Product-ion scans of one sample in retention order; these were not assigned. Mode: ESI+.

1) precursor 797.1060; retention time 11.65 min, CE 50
dominant: 129.1023 / 110.0714 / 86.0963 / 84.0808 / 84.0441
intermediate: 151.8811 / 120.0807

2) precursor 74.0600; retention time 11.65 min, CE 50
dominant: 46.0650

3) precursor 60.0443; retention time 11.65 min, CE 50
dominant: 60.0443
intermediate: 43.0178
minor: 42.0337

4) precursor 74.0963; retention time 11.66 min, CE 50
dominant: 74.0964
intermediate: 46.0650

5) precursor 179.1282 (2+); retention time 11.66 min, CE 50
dominant: 84.0807 / 70.0651
intermediate: 229.1546 / 228.1705 / 183.1496 / 179.1286 / 152.0706 / 147.6128 / 92.0783 / 67.0542

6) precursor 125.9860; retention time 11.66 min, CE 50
dominant: 121.6492 / 108.0444 / 84.9595 / 78.4205 / 60.7114

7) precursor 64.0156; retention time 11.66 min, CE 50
dominant: 50.5136 / 47.7516 / 46.0244

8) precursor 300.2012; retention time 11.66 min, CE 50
dominant: 213.2090 / 202.1936 / 179.2173 / 57.9757

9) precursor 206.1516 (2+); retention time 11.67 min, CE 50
dominant: 206.1518
intermediate: 241.1540 / 84.0807 / 70.0650 / 58.0650
minor: 184.1567 / 183.1487 / 138.0914 / 128.1074 / 60.0807

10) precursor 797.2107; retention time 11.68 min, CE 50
dominant: 609.7291 / 110.0713 / 86.0966 / 84.0808
intermediate: 120.0813

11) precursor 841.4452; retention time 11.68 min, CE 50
dominant: 837.6050 / 798.9315 / 744.3768 / 720.9814 / 664.1191 / 655.5566 / 627.7545 / 518.5982 / 449.2685 / 440.2127

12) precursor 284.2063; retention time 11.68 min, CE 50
dominant: 228.4284 / 223.1542 / 212.0068 / 57.4830

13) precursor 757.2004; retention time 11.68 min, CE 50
dominant: 675.2410 / 451.8322 / 233.0502 / 117.8548 / 102.9159

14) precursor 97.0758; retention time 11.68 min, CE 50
dominant: 97.0760
minor: 63.7446

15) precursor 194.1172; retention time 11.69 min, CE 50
dominant: 194.1181 / 135.0440 / 58.0652
intermediate: 107.0490
minor: 138.8541

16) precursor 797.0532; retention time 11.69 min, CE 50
dominant: 596.0573

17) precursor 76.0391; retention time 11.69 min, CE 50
dominant: 76.0394 / 61.4477 / 54.2491

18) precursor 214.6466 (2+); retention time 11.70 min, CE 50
dominant: 421.2537 / 313.3288 / 194.0683 / 162.0079 / 126.0912 / 100.6081 / 82.0470 / 71.3574 / 67.2786 / 52.1188

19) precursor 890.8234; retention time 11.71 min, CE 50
dominant: 867.4742 / 489.3394 / 414.5753

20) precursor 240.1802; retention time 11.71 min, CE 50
dominant: 58.0652 / 55.5013
intermediate: 183.5462 / 141.3784 / 127.6544 / 117.2420 / 117.1277 / 83.5048 / 80.8089 / 51.2266

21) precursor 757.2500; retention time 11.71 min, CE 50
dominant: 200.8418 / 160.9958 / 119.8381 / 110.0713 / 97.0578 / 84.0812

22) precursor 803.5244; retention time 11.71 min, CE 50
dominant: 778.7906 / 463.4371 / 357.1362 / 164.1686

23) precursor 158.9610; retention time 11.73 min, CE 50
dominant: 96.9635 / 92.5764 / 90.3363 / 72.0807 / 58.3143 / 54.2399 / 52.2569 / 51.8693 / 50.8846 / 40.7005

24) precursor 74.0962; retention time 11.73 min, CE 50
dominant: 74.0963
intermediate: 46.0650

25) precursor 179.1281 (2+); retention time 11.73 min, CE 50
dominant: 84.0806 / 70.0650
intermediate: 229.1534 / 228.1702 / 179.1285 / 152.0703 / 147.6125 / 92.0781 / 85.0645 / 67.0541

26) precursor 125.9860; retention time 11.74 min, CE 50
dominant: 108.0442
intermediate: 84.9595 / 63.0821 / 54.0131

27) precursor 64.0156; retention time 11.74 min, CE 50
dominant: 55.5127 / 44.0498

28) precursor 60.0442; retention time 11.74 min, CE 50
dominant: 60.0443
intermediate: 43.0178
minor: 42.0338

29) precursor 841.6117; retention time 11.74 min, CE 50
dominant: 3224.7205 / 2261.7812

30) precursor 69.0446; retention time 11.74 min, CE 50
dominant: 69.0445
intermediate: 59.3751

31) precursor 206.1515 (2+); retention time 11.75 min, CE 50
dominant: 206.1517
intermediate: 241.1539 / 84.0806 / 70.0650 / 60.0807 / 58.0650
minor: 184.1571 / 183.1500 / 138.0910 / 128.1069

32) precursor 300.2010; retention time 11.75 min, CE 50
dominant: 293.6197 / 256.1432 / 253.7140 / 98.3270 / 95.1898 / 80.4256 / 70.0924 / 68.1731 / 58.7437 / 56.2377

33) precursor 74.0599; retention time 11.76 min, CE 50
dominant: 46.0650

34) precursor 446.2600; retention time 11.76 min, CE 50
dominant: 70.0652
intermediate: 254.9798 / 221.0883 / 194.2167

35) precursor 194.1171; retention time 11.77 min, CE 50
dominant: 194.1167 / 135.0439
intermediate: 107.0493 / 58.0653
minor: 110.0126

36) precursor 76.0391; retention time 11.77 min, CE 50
dominant: 62.8416 / 48.6163

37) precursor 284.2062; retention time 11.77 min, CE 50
dominant: 276.0158 / 101.6585 / 61.4060

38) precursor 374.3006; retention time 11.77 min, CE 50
dominant: 294.8132 / 238.5931 / 146.6942 / 88.0415 / 60.2955 / 54.8074

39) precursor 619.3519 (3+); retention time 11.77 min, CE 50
dominant: 707.7947 / 535.4620 / 404.3970 / 397.9903 / 396.3968 / 288.9931 / 187.7965

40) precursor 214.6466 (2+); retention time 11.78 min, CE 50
dominant: 294.2173 / 84.0806 / 70.0652
intermediate: 357.2504 / 228.1700 / 214.6478 / 168.0536 / 152.0702 / 147.6128 / 67.0542

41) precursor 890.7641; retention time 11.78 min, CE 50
dominant: 772.8555 / 680.4170 / 540.4125

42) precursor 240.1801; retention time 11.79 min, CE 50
dominant: 97.8530 / 67.0447 / 53.8714

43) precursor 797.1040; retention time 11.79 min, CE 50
dominant: 110.0714 / 84.0806
intermediate: 356.2273 / 335.9341 / 120.0807 / 86.0960

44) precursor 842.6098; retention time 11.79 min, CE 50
dominant: 719.1466 / 644.3096 / 384.0366 / 241.7963

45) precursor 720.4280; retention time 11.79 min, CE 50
dominant: 308.2268 / 234.9983 / 120.9660 / 85.9106

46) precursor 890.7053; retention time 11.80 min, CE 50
dominant: 1376.6763 / 941.5704

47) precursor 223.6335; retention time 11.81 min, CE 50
dominant: 70.0652
intermediate: 149.1156 / 84.0806 / 78.9765

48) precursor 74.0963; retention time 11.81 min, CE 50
dominant: 74.0964
intermediate: 46.0651

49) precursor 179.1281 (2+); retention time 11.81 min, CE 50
dominant: 84.0807 / 70.0651
intermediate: 229.1537 / 228.1705 / 183.1492 / 179.1287 / 152.0706 / 147.6124 / 92.0781 / 67.0541

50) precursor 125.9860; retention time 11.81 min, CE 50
dominant: 111.9442 / 108.0444 / 84.9598

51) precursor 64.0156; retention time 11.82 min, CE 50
dominant: 42.5609 / 41.2271

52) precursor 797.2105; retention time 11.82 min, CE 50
dominant: 420.4272

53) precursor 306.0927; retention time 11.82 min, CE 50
dominant: 192.5850 / 119.0867 / 97.2897 / 84.0432 / 76.6741 / 51.0159

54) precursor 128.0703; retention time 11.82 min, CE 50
dominant: 128.0708 / 82.0653

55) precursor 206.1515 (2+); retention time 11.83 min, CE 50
dominant: 206.1518
intermediate: 241.1545 / 84.0807 / 70.0651 / 58.0651
minor: 184.1568 / 183.1492 / 138.0912 / 128.1071 / 60.0807

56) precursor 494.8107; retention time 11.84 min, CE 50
dominant: 492.3923 / 122.1250 / 111.2852 / 106.4807 / 82.7245 / 70.4378 / 64.5284 / 57.3940

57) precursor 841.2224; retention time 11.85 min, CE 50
dominant: 523.7689

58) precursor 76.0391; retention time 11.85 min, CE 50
dominant: 76.0392 / 70.0725 / 53.8048 / 45.0951 / 44.7426

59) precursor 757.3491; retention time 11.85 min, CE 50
dominant: 469.7830 / 408.9909 / 256.8902 / 110.0714 / 84.0801
intermediate: 211.2014

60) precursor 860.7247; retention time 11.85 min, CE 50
dominant: 719.2862 / 611.9278 / 129.1031 / 110.0714

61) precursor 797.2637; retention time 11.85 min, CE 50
dominant: 5266.5054 / 1470.5295 / 797.1058

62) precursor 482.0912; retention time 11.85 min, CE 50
dominant: 237.2324 / 196.3339 / 137.0460

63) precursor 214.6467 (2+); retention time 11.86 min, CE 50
dominant: 294.2171 / 228.1705 / 152.0705 / 90.0549 / 84.0807 / 70.0652
intermediate: 357.2485 / 147.6123 / 110.0967 / 67.0543

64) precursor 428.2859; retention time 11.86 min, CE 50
dominant: 428.2864 / 70.0651
intermediate: 272.9686 / 84.0807 / 72.0810

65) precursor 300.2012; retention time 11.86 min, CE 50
dominant: 241.5743 / 203.6274 / 201.0364 / 157.1422 / 110.4571 / 85.6022 / 64.1010 / 53.3467 / 52.7826 / 51.3274

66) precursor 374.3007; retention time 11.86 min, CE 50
dominant: 165.3327 / 152.8538 / 77.2696 / 50.1550

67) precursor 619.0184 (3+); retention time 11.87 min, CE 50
dominant: 1640.0698 / 718.5761 / 429.4345 / 328.2327 / 247.5434

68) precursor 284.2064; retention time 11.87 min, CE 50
dominant: 207.6042 / 194.0885 / 126.4695 / 98.5155 / 93.8116 / 80.3219

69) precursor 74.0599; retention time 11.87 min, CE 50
dominant: 46.0650

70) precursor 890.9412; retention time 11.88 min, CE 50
dominant: 815.6004 / 746.3592 / 676.0189 / 637.7445 / 620.2360 / 603.6785 / 526.3615 / 490.1988 / 428.9557 / 410.3931

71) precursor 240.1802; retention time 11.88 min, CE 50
dominant: 153.8565 / 86.9142

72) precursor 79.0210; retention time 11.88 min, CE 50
dominant: 79.0211
intermediate: 43.7453

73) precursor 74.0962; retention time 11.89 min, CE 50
dominant: 74.0964
intermediate: 46.0651

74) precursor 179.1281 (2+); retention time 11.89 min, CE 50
dominant: 228.1705 / 84.0807 / 70.0651
intermediate: 229.1542 / 183.1493 / 179.1284 / 152.0704 / 147.6123 / 92.0781 / 67.0541

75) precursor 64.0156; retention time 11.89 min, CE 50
dominant: 60.3221 / 55.3502 / 55.1126 / 51.1761 / 50.4317 / 48.1552 / 47.8463 / 46.5226 / 45.8938 / 41.8715

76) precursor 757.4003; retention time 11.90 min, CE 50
dominant: 434.5191 / 408.9903 / 129.1025 / 110.0710 / 84.0808

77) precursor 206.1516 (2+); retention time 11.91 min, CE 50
dominant: 206.1518
intermediate: 241.1543 / 84.0806 / 70.0650 / 58.0650
minor: 184.1567 / 183.1493 / 138.0910 / 128.1071 / 60.0807

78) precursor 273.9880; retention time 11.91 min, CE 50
dominant: 233.8562 / 197.6934 / 183.8145 / 161.6680 / 153.4936 / 146.2883 / 114.5355 / 105.2353 / 66.4646 / 56.6495

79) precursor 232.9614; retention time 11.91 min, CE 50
dominant: 97.0286
intermediate: 218.9298 / 166.5737 / 94.7322 / 94.5611 / 50.9644

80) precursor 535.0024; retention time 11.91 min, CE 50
dominant: 491.1301 / 116.8906 / 101.9415 / 100.0725

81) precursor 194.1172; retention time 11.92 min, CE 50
dominant: 194.1172 / 135.0439
intermediate: 107.0493 / 58.0649
minor: 112.8562

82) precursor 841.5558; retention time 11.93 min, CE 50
dominant: 2049.2261 / 1352.3396 / 872.0573

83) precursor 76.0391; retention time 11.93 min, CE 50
dominant: 76.0391

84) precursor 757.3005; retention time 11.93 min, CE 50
dominant: 666.1962 / 255.4606 / 110.0715 / 94.0711 / 84.5778 / 84.1611

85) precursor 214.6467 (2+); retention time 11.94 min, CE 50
dominant: 294.2177 / 84.0808 / 70.0652
intermediate: 230.7071 / 228.1713 / 108.8510 / 106.1486 / 79.6735 / 78.9022 / 74.7227

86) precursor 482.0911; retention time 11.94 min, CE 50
dominant: 406.9338 / 381.6896 / 199.5058 / 137.0462 / 135.7397 / 115.2384 / 87.2235

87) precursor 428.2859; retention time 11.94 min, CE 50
dominant: 428.2864 / 272.9688 / 136.0615 / 70.0651
intermediate: 325.0724 / 290.9814 / 172.1810 / 154.9423 / 141.0443 / 136.9317

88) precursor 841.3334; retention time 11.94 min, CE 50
dominant: 451.2448

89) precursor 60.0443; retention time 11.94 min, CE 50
dominant: 60.0443
intermediate: 43.0178
minor: 42.0338

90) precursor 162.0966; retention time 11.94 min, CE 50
dominant: 115.0879
intermediate: 162.0967 / 87.0738
minor: 100.0768 / 98.0617 / 70.9132

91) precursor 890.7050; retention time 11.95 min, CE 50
dominant: 848.4388

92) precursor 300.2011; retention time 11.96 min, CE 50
dominant: 156.8581 / 152.2791 / 134.0025 / 98.3325 / 95.1500 / 88.9084 / 68.3340

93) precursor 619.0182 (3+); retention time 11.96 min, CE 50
dominant: 1276.9238 / 1039.1917 / 415.6024

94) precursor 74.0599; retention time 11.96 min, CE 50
dominant: 46.0650
minor: 74.0600

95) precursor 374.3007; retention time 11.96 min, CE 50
dominant: 349.1862 / 228.4298 / 95.1692 / 50.7203

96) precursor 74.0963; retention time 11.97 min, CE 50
dominant: 74.0964
intermediate: 46.0651

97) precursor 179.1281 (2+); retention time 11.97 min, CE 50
dominant: 228.1710 / 84.0807
intermediate: 340.2229 / 229.1543 / 179.1284 / 152.0708 / 92.0783 / 85.0650 / 70.0651 / 67.0540

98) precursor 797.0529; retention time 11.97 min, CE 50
dominant: 772.2141 / 466.2868

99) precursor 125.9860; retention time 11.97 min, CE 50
dominant: 108.0445
intermediate: 106.2015 / 89.4446 / 69.7238 / 68.7530 / 51.4396 / 51.1619 / 46.2352

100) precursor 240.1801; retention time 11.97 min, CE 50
dominant: 176.4527 / 152.3314 / 106.3846 / 69.7959 / 65.8056 / 64.0535 / 58.0213 / 58.0011 / 54.1057

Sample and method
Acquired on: Thermo Orbitrap Exploris 240
This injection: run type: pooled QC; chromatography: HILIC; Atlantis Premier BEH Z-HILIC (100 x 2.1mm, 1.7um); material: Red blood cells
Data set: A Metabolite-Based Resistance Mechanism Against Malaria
